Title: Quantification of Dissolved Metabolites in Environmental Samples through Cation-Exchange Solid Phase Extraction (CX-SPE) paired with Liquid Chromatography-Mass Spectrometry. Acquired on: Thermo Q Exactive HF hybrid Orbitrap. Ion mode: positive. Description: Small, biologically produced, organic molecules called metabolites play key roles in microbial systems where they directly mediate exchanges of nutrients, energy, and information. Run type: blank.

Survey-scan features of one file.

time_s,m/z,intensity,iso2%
330,424.140,5.9e4,-
330,467.147,1.9e4,-
331,474.144,2.9e4,-
331,262.144,2.7e4,-
331,179.035,2.2e4,-
331,218.211,2.1e4,-
331,89.035,1.7e4,-
331,181.170,1.6e4,-
331,388.254,1.4e4,-
332,314.179,2.8e4,-
332,281.150,1.7e4,-
332,88.022,1.6e4,-
333,78.956,1.9e4,-
334,227.183,3.8e4,-
334,399.972,2.4e4,-
334,226.108,2.2e4,-
334,180.113,1.9e4,-
334,251.223,1.9e4,-
334,445.667,1.8e4,-
334,308.197,1.8e4,-
334,708.512,1.8e4,-
334,398.994,1.7e4,-
334,252.138,1.6e4,-
334,430.020,1.6e4,-
334,136.994,1.6e4,-
334,140.071,1.5e4,-
334,82.053,1.5e4,-
335,93.034,3.0e4,-
335,111.075,1.5e4,-
336,493.327,2.2e4,-
336,85.040,1.8e4,-
336,388.197,1.8e4,-
336,410.374,1.8e4,-
336,536.165,1.7e4,-
337,422.202,1.8e4,-
337,202.217,1.3e4,-
338,344.228,1.5e4,-
338,141.102,1.5e4,-
339,355.102,2.3e4,-
339,217.089,1.7e4,-
